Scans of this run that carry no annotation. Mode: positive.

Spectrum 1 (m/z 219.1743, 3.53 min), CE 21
75.0017 4
77.0994 5
85.8741 4
125.9331 5
202.0778 34
219.1740 100

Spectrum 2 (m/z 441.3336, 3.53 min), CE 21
50.9158 9
79.9818 9
128.1323 9
252.1460 9
346.4290 9
441.3340 100

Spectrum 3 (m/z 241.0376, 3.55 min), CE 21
102.1278 100
121.0666 35
144.9556 42
155.8777 31
241.0370 59

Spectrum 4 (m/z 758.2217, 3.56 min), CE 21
225.0434 8
239.0953 7
281.0515 12
299.0616 33
341.0170 6
355.0706 14
359.0286 14
415.0362 15
429.0885 12
758.2216 100

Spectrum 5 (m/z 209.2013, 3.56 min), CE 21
48.9869 2
57.9653 3
149.0230 3
209.2011 100

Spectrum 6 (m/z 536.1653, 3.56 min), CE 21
80.9479 35
86.9361 27
99.8666 27
99.9329 34
299.0613 36
300.0682 28
438.6967 27
470.3586 31
503.1090 34
536.1647 100

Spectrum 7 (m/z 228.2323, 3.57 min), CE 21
63.1583 6
66.4258 6
71.8235 6
71.9713 6
120.7623 5
228.2322 100

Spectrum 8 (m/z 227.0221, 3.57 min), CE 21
102.1278 100
215.0406 70

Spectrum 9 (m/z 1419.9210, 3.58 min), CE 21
253.7183 80
689.6577 85
796.9525 95
1390.4874 100
1417.6919 99

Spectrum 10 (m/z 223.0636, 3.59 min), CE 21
56.9282 1
74.1002 1
158.0810 1
164.9206 2
164.9300 2
207.0324 2
223.0634 100

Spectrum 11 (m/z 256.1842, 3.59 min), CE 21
88.0757 5
194.0095 12
256.1843 100

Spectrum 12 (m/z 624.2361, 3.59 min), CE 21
66.0461 28
164.0574 32
221.0845 58
239.0942 30
275.0174 32
295.1042 28
415.6610 29
467.4284 32
563.9966 33
624.2354 100

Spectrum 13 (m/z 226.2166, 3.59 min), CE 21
124.9444 13
154.1586 16
215.0406 20
226.2166 100

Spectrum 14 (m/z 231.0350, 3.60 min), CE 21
105.9555 14
135.8801 12
163.0615 11
198.1850 13
217.0195 100
231.0350 80

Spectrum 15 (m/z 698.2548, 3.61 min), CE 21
203.0855 66
221.0847 32
225.0422 16
239.0950 24
281.0510 15
369.1230 23
451.4670 13
637.9683 13
638.2306 13
698.2526 100

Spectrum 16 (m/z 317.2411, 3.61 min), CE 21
65.9017 14
102.1277 30
108.9682 15
161.8549 20
166.2103 14
174.9241 16
203.0852 100
211.9235 16
257.8043 14

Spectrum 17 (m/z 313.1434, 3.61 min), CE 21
52.0248 12
92.9349 11
281.0503 53
299.0618 100

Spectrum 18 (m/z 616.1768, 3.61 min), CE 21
79.9629 10
134.0632 10
203.0861 51
231.2725 11
308.2170 10
616.1765 100

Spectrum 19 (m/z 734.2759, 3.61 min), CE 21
88.1122 85
102.1277 100
131.1588 71
206.9113 72
318.2387 76
608.6414 84

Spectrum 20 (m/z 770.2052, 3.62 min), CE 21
102.9371 76
112.1023 91
204.9104 77
315.3930 92
321.7036 92
389.7073 84
429.7809 84
611.3677 100
734.4833 83

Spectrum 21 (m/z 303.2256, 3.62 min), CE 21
65.3915 51
90.6268 52
102.1278 100
102.1784 64
123.7903 53
124.4339 49
141.5064 60
178.2325 50
246.3860 54

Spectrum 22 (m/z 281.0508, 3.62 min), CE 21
82.9452 18
105.0127 13
129.8761 14
135.0161 14
140.9592 17
203.0850 94
281.0509 100

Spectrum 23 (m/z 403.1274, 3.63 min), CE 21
138.8990 15
203.0851 100
276.9859 88
294.9968 14
403.1270 42

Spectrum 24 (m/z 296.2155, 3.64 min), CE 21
51.9503 6
125.1073 17
207.1853 46
281.0512 39
286.7024 6
296.2154 100

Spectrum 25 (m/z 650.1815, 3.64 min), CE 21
72.9118 45
92.9542 42
107.9626 47
337.2294 43
377.7558 53
433.1492 54
450.4318 57
452.9823 82
458.1005 49
527.0518 100

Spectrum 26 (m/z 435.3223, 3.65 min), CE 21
60.8907 90
85.8723 94
94.9686 100
143.9227 89

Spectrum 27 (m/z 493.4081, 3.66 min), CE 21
84.0746 9
102.1277 31
134.1601 8
172.7968 9
184.0732 100
223.8649 8

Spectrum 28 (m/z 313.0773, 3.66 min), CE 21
57.0821 12
136.8472 12
281.0514 50
299.0620 100

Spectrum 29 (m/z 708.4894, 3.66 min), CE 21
144.8139 20
203.0852 100
218.9509 21
333.9512 19
438.3206 20
708.4896 50

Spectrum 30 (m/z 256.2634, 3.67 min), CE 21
194.0094 2
256.2632 100

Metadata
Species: Homo sapiens; human cytomegalovirus
Instrument: Thermo Orbitrap Exploris 240
Study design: Human foreskin fibroblasts infected with HCMV were treated with the viral DNA synthesis inhibitor phosphonoacetic acid or water vehicle. The study tests whether late viral gene expression is required for the increase in phosphatidylcholine lipids seen in infection.
This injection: time: 72 hours post infection; strain: primary human foreskin fibroblasts (HFF); method: positive mode, reversed phase C18; material: cultured primary fibroblast cells; treatment: HCMV infection with vehicle (water)
Project: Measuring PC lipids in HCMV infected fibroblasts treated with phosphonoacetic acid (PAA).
